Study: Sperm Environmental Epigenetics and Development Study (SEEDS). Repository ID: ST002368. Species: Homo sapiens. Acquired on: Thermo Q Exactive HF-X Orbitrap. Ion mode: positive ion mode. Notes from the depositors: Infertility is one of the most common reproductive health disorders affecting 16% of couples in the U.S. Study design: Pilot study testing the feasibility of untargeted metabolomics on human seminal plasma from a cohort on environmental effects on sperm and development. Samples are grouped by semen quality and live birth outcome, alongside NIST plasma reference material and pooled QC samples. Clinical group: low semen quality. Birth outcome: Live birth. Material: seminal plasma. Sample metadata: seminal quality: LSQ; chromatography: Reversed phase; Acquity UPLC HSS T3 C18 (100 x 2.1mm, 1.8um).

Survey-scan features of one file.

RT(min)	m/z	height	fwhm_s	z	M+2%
1.84	175.024	1.4e6	9	-	-
1.84	473.715	1.1e6	13	-	-
1.84	124.039	1.0e6	12	-	-
1.84	274.948	9.7e5	16	-	-
1.87	240.109	8.7e6	5	-	-
1.87	434.202	5.2e6	5	-	-
1.87	131.721	3.2e6	9	3	-
1.88	263.196	2.5e7	6	1	-
1.88	532.273	4.6e6	4	-	-
1.88	546.216	3.4e6	9	-	-
1.88	317.116	2.6e6	9	-	-
1.88	568.198	2.2e6	5	-	-
1.88	447.203	1.2e6	15	-	-
1.88	344.134	1.2e6	11	-	-
1.88	365.174	9.6e5	5	-	-
1.91	432.238	3.0e6	9	-	-
1.91	75.032	2.7e6	10	-	-
1.91	218.988	2.0e6	6	-	-
1.91	381.138	1.8e6	6	-	-
1.91	158.118	1.7e6	22	-	-
1.91	301.143	1.7e6	10	-	-
1.91	285.178	1.6e6	10	-	-
1.91	236.998	1.3e6	7	-	-
1.91	131.322	9.9e5	6	-	-
1.93	155.087	4.1e6	10	-	-
1.93	232.027	2.1e6	10	-	-
1.94	132.105	2.5e7	12	-	-
1.94	132.022	4.7e6	9	-	-
1.94	86.102	2.3e6	16	-	-
1.94	86.055	1.1e6	7	-	-
1.96	176.066	4.0e6	10	-	-
1.99	203.223	1.5e7	21	-	-
1.99	203.053	2.3e6	28	-	-
1.99	390.187	2.0e6	5	-	-
1.99	72.081	1.8e6	75	-	-
1.99	362.192	1.8e6	4	-	-
1.99	148.975	1.6e6	5	-	-
2.01	120.981	8.3e6	7	-	-
2.01	230.114	2.5e6	7	2	-
2.01	434.703	1.5e6	6	-	-
2.01	124.039	1.1e6	89	-	-
2.01	263.595	9.9e5	6	-	-
2.04	150.969	9.9e6	7	-	-
2.04	231.098	9.7e6	7	1	-
2.04	338.169	4.4e6	7	2	-
2.04	204.979	2.9e6	4	-	-
2.04	253.079	2.5e6	7	-	-
2.04	87.044	1.9e6	13	-	-
2.04	158.081	1.3e6	6	-	-
2.06	350.841	1.4e7	7	3	-
2.06	259.092	9.9e6	9	1	-
2.06	329.146	5.6e6	7	1	-
2.06	91.039	5.3e6	21	-	-
2.06	127.038	4.8e6	15	-	-
2.06	281.074	3.3e6	9	-	-
2.06	351.127	2.8e6	7	1	-
2.06	140.068	2.5e6	14	-	-
2.06	525.758	1.9e6	9	2	-
2.06	229.124	1.7e6	7	-	-
2.06	188.116	1.5e6	8	-	-
2.06	362.654	1.2e6	7	2	-
2.06	241.082	1.2e6	9	-	-
2.06	105.055	1.1e6	6	-	-
2.06	311.124	9.6e5	7	-	-
2.08	266.640	2.7e7	7	2	-
2.08	257.635	5.8e6	7	2	-
2.08	248.629	1.3e6	7	-	-
2.08	184.050	1.1e6	7	-	-
2.11	346.172	1.6e6	7	-	-
2.13	136.953	1.2e7	35	-	-
2.13	84.960	9.5e6	82	-	-
2.13	98.984	2.8e6	39	-	-
2.13	129.018	2.7e6	43	-	-
2.13	143.034	2.5e6	28	-	-
2.13	172.993	2.3e6	38	-	-
2.13	108.958	1.6e6	38	-	-
2.13	123.946	1.2e6	25	-	-
2.13	174.992	1.1e6	23	-	-
2.13	138.954	1.1e6	33	-	-
2.13	415.692	1.1e6	7	-	-
2.13	190.964	9.9e5	46	-	-
2.13	147.029	9.9e5	43	-	-
2.13	125.961	9.4e5	36	-	-
2.16	193.068	2.1e7	6	-	-
2.16	102.970	1.7e7	18	-	-
2.16	120.981	1.2e7	13	-	-
2.16	118.943	8.1e6	36	-	-
2.16	149.961	7.6e6	42	-	-
2.16	90.948	4.6e6	42	-	-
2.16	127.039	4.0e6	12	1	-
2.16	388.122	3.6e6	6	-	-
2.16	138.055	3.2e6	6	-	-
2.16	144.998	2.9e6	47	-	-
2.16	148.976	2.8e6	55	-	-
2.16	167.972	2.5e6	38	-	-
2.16	102.115	2.3e6	60	-	-
2.16	177.956	1.9e6	33	-	-
2.16	161.012	1.8e6	29	-	-
2.16	111.023	1.6e6	81	-	-
2.16	316.498	1.5e6	6	3	-
2.16	185.042	1.5e6	25	-	-
2.16	240.121	1.4e6	6	-	-
2.16	360.910	1.2e6	10	-	-
2.16	218.145	1.2e6	7	-	-
2.16	130.982	1.1e6	18	-	-
2.16	227.938	9.4e5	50	-	-
2.18	223.064	2.2e7	63	1	10
2.18	73.065	1.3e7	64	1	-
2.18	132.958	1.2e7	25	-	-
2.18	101.096	2.6e6	61	-	-
2.18	164.948	1.8e6	33	-	-
2.18	130.965	1.7e6	81	-	-
2.18	144.102	1.6e6	23	-	-
2.18	159.065	1.5e6	7	-	-
2.18	135.946	1.2e6	25	-	-
2.18	219.136	1.1e6	5	-	-
2.18	186.076	9.9e5	72	-	-
2.18	146.938	9.4e5	33	-	-
2.18	113.023	9.3e5	13	-	-
2.21	360.200	9.1e6	6	2	-
2.21	115.039	1.5e6	47	-	-
2.23	350.135	1.3e7	7	2	-
2.23	233.759	9.5e6	7	3	-
2.23	342.152	9.1e6	7	2	-
2.23	358.121	7.4e6	7	2	-
2.23	297.082	6.9e6	88	1	-
2.23	357.617	6.2e6	7	1	-
2.23	322.156	5.1e6	7	2	-
2.23	394.702	4.2e6	7	2	-
2.23	82.790	4.0e6	4	-	-
2.23	390.198	3.8e6	7	-	-
2.23	394.953	3.4e6	9	-	-
2.23	129.066	2.9e6	6	-	-
2.23	299.062	2.7e6	71	-	-
2.23	322.648	2.4e6	7	2	-
2.23	343.140	2.3e6	7	2	-
2.23	239.083	2.2e6	7	3	-
2.23	82.914	1.8e6	7	-	-
2.23	362.125	1.8e6	7	-	-
2.23	525.935	1.6e6	6	3	-
2.23	489.267	1.4e6	7	-	-
2.23	298.082	1.3e6	54	-	-
2.23	546.289	1.3e6	6	-	-
2.23	273.648	1.2e6	7	-	-
2.23	262.140	1.2e6	7	-	-
2.23	82.915	1.2e6	6	-	-
2.23	683.298	1.1e6	6	-	-
2.23	353.143	9.7e5	6	-	-
2.25	82.789	4.9e6	4	-	-
2.25	308.638	1.0e6	17	2	-
2.28	189.007	6.4e6	6	-	-
2.28	204.980	5.6e6	6	-	-
2.28	207.018	2.9e6	6	-	-
2.30	387.151	2.1e7	9	1	2
2.30	201.087	5.6e6	7	-	-
2.30	409.133	5.4e6	9	1	-
2.30	91.039	4.3e6	14	-	-
2.30	223.069	1.6e6	6	-	-
2.30	88.076	9.3e5	81	-	-
2.33	276.144	1.2e7	7	1	-
2.33	213.053	3.4e6	9	-	-
2.33	127.050	1.3e6	7	-	-
2.33	147.077	1.3e6	9	-	-
2.33	222.058	1.2e6	9	-	-
2.33	543.253	1.1e6	6	-	-
2.33	221.039	1.0e6	7	-	-
2.35	558.732	1.3e6	6	2	-
2.38	409.941	2.0e7	6	-	-
2.38	410.192	1.6e7	6	-	-
2.38	256.758	1.0e7	7	3	-
2.38	376.650	6.7e6	10	2	-
2.38	730.312	5.7e6	10	1	-
2.38	546.253	5.4e6	6	-	-
2.38	384.633	3.6e6	9	2	-
2.38	392.619	2.4e6	7	2	-
2.38	91.413	2.1e6	9	-	-
2.38	262.082	1.7e6	7	3	-
2.38	392.115	1.2e6	7	-	-
2.38	91.414	1.2e6	9	-	-
2.40	265.118	1.3e7	7	1	-
2.40	230.114	5.4e6	6	-	-
2.40	474.207	3.2e6	9	2	-
2.40	357.146	2.0e6	9	2	-
2.40	191.972	1.6e6	81	-	-
2.40	129.055	1.1e6	23	-	-
2.42	386.677	1.2e7	6	-	-
2.42	790.359	1.1e7	6	-	-
2.42	276.773	9.5e6	6	3	-
2.42	744.328	8.3e6	6	1	8
2.42	261.430	7.7e6	8	3	-
2.42	406.674	7.5e6	6	-	-
2.42	383.658	6.3e6	8	2	-
2.42	414.656	3.6e6	6	-	-
2.42	98.919	3.5e6	6	-	-
2.42	228.574	3.2e6	6	2	-
2.42	391.641	2.4e6	8	-	-
2.42	99.044	2.3e6	36	-	-
2.42	440.175	2.2e6	6	-	-
2.42	399.627	2.1e6	8	-	-
2.42	236.560	2.0e6	6	-	-
2.42	93.165	1.7e6	8	-	-
2.42	501.242	1.3e6	7	-	-
2.42	399.123	1.2e6	8	-	-
2.42	355.641	1.0e6	8	-	-
2.42	93.166	9.9e5	8	-	-
2.45	387.181	2.5e7	4	2	-
2.45	387.432	1.9e7	4	-	-
2.45	381.157	9.6e6	6	2	-
2.45	405.691	3.9e6	7	-	-
2.45	282.097	2.8e6	6	-	-
2.45	392.148	2.5e6	6	2	-
2.45	761.307	2.0e6	6	-	-
2.45	400.130	1.9e6	7	-	-
2.45	234.134	1.4e6	10	-	-
2.45	408.116	1.0e6	6	-	-
2.47	380.112	2.7e6	6	-	-
2.49	118.123	1.7e7	80	-	-
2.49	150.969	1.5e7	47	-	-
2.49	134.118	9.8e6	79	1	-
2.49	161.012	1.7e6	14	-	-
2.49	176.985	1.6e6	81	-	-
2.49	178.964	1.4e6	86	-	-
2.52	364.156	2.6e7	6	-	-
2.52	86.060	4.7e6	6	-	-
2.52	140.068	2.8e6	9	-	-
2.52	160.076	2.1e6	6	-	-
2.54	120.981	8.9e6	7	-	-
2.54	91.039	3.2e6	42	-	-
2.57	260.149	7.1e6	7	1	-
2.57	147.085	4.1e6	6	-	-
2.57	87.063	2.9e6	6	-	-
2.57	143.034	2.2e6	84	-	-
2.57	302.135	1.9e6	8	-	-
2.57	152.969	1.5e6	84	-	-
2.57	187.008	1.4e6	149	-	-
2.59	269.113	8.2e6	5	-	-
2.59	338.169	5.6e6	4	2	-
2.59	175.048	3.9e6	8	-	-
2.62	384.704	2.9e7	4	-	-
2.62	153.066	5.9e6	5	-	-
2.62	356.414	4.0e6	5	-	-
2.62	304.146	3.6e6	7	-	-
2.62	187.108	3.1e6	5	-	-
2.62	294.155	2.7e6	14	1	-
2.62	276.144	2.3e6	12	-	-
2.62	154.050	1.7e6	10	-	-
2.62	381.649	1.1e6	5	-	-
2.63	132.102	2.7e7	8	-	-
2.63	399.709	2.3e7	4	2	-
2.63	661.316	1.6e7	4	-	-
2.63	366.151	8.9e6	7	2	-
2.63	550.925	7.6e6	7	-	-
2.63	374.120	3.7e6	8	-	-
2.63	173.079	2.8e6	10	-	-
2.63	212.103	2.2e6	5	-	-
2.63	592.276	1.7e6	7	-	-
2.63	315.191	9.2e5	7	-	-
2.66	413.445	2.3e7	7	-	-
2.66	413.696	1.8e7	7	-	-
2.66	120.981	8.1e6	8	-	-
2.66	113.035	4.8e6	7	-	-
2.66	378.172	3.2e6	4	-	-
2.66	503.894	2.4e6	4	-	-
2.66	616.269	1.5e6	5	-	-
2.68	359.918	7.1e6	5	-	-
2.68	360.169	5.4e6	7	-	-
2.68	154.069	3.5e6	5	-	-
2.70	365.659	4.5e6	5	2	-
2.70	262.140	1.9e6	7	-	-
2.70	373.172	1.6e6	7	-	-
2.70	129.055	1.4e6	21	-	-
2.70	188.128	1.1e6	35	-	-
2.73	366.680	1.9e7	4	2	-
2.75	346.685	1.9e7	4	-	-
2.75	267.150	1.7e7	4	2	-
2.75	132.958	1.5e7	28	-	-
2.75	163.977	1.3e7	50	-	-
2.75	116.986	1.3e7	22	-	-
2.75	410.187	9.2e6	4	-	-
2.75	410.438	7.3e6	4	-	-
2.75	546.581	4.3e6	4	-	-
2.77	437.537	2.9e7	5	3	-
2.77	356.421	2.0e7	4	-	-
2.77	137.046	2.0e7	5	-	-
2.77	361.172	1.5e7	4	-	-
2.77	790.359	1.4e7	4	1	-
2.77	386.677	1.0e7	7	2	-
2.77	406.673	9.2e6	7	2	-
2.77	414.656	7.6e6	4	2	-
2.77	475.226	6.1e6	7	-	-
2.77	655.803	4.9e6	5	-	-
2.77	276.773	4.5e6	10	-	-
2.77	399.709	3.4e6	4	-	-
2.77	282.097	3.4e6	4	-	-
2.77	98.919	3.3e6	7	-	-
2.77	422.642	3.2e6	4	-	-
2.77	422.138	2.1e6	4	-	-
2.77	98.920	2.0e6	6	-	-
2.77	390.199	1.8e6	7	-	-
2.77	264.144	9.2e5	10	-	-
2.79	359.918	7.4e6	6	-	-
2.79	479.556	7.2e6	6	3	-
2.79	360.169	5.6e6	6	-	-
2.79	388.435	2.3e6	7	-	-
2.79	388.686	1.9e6	6	-	-
2.82	406.959	2.3e7	4	-	-
2.82	407.210	1.8e7	4	-	-
2.82	164.985	1.2e7	27	-	-
2.82	147.077	1.8e6	6	-	-
2.82	161.012	1.6e6	17	-	-
2.82	373.159	1.3e6	7	-	-
2.82	217.050	1.1e6	8	-	-
2.84	436.863	4.6e6	6	-	-
2.84	381.676	4.3e6	8	-	-
2.84	317.146	2.2e6	8	-	-
2.87	260.149	6.7e6	6	-	-
2.87	357.146	5.5e6	6	-	-
2.87	310.140	3.0e6	6	-	-
2.87	144.066	2.6e6	8	-	-
2.87	281.186	9.2e5	6	-	-
2.89	295.780	2.3e7	4	-	-
2.89	132.102	2.2e7	10	-	-
2.89	435.184	2.1e7	4	-	-
2.89	132.958	1.5e7	8	1	-
2.89	443.167	1.2e7	4	-	-
2.89	413.691	1.1e7	4	-	-
2.89	413.942	1.0e7	4	-	-
2.89	551.253	7.5e6	8	-	-
2.89	115.039	1.4e6	15	-	-
2.89	102.128	1.2e6	32	-	-
2.89	129.055	9.4e5	8	-	-
2.93	360.140	2.0e7	6	-	-
2.93	492.585	1.1e7	7	-	-
2.93	382.122	7.6e6	6	-	-
2.93	148.061	2.3e6	6	-	-
2.96	116.986	1.4e7	13	-	-
2.96	324.667	1.9e6	6	-	-
2.96	290.135	1.7e6	6	-	-
2.96	279.095	1.5e6	7	-	-
2.98	257.113	1.7e7	6	1	-
2.98	847.380	9.7e6	4	-	-
2.98	432.553	2.8e6	6	-	-
3.00	296.153	1.7e7	6	-	-
3.00	284.074	4.4e6	6	-	-
3.00	262.092	3.3e6	6	-	-
3.00	378.175	3.0e6	6	-	-
3.03	163.977	1.4e7	16	-	-
3.03	359.198	3.5e6	5	-	-
3.03	325.653	3.1e6	8	-	-
3.03	542.605	2.7e6	6	-	-
3.03	433.869	2.6e6	8	-	-
3.05	309.098	5.4e6	6	-	-
3.07	132.102	1.9e7	6	-	-
3.07	367.856	1.8e7	7	-	-
3.07	223.064	1.7e7	90	-	-
3.07	150.969	1.4e7	7	-	-
3.07	187.108	1.2e7	4	-	-
3.07	630.279	2.1e6	6	-	-
3.07	414.209	2.1e6	4	-	-
3.07	142.086	1.8e6	6	-	-
3.07	148.061	1.4e6	6	-	-
3.10	102.970	1.0e7	18	-	-
3.10	436.857	4.9e6	8	3	-
3.10	127.039	3.1e6	82	-	-
3.10	74.096	2.4e6	81	-	-
3.10	161.019	1.9e6	5	-	-
3.10	122.974	1.7e6	81	-	-
3.10	260.161	1.4e6	13	-	-
3.10	216.979	1.0e6	9	-	-
3.12	104.963	4.6e6	68	-	-
3.12	442.199	3.3e6	7	-	-
3.12	409.214	1.9e6	10	3	-
3.15	334.677	2.5e7	4	-	-
3.15	426.960	3.5e6	9	-	-
3.15	427.210	2.5e6	10	-	-
3.17	173.079	1.6e7	4	-	-
3.17	191.074	8.6e6	4	-	-
3.17	331.179	5.9e6	4	-	-
3.17	250.080	3.6e6	6	-	-
3.17	250.076	2.4e6	6	-	-
3.17	149.027	1.7e6	6	-	-
3.17	127.050	1.7e6	6	-	-
3.17	251.073	1.6e6	6	-	-
3.17	230.134	1.1e6	7	-	-
3.17	115.039	1.0e6	20	-	-
3.20	359.198	8.1e6	4	2	-
3.20	284.074	4.6e6	4	-	-
3.20	262.092	2.3e6	4	-	-
3.20	630.777	1.5e6	6	-	-
3.22	159.047	1.4e6	7	-	-
3.24	120.081	1.6e7	6	-	-
3.24	217.050	9.4e6	4	-	-
3.24	177.058	2.5e6	6	-	-
3.24	404.950	2.1e6	4	-	-
3.24	537.229	1.4e6	8	-	-
3.26	116.986	1.9e7	21	-	-
3.26	164.985	1.9e7	29	1	-
3.26	437.715	1.8e7	6	2	-
3.26	132.958	1.6e7	14	1	-
3.26	163.977	1.5e7	14	1	-
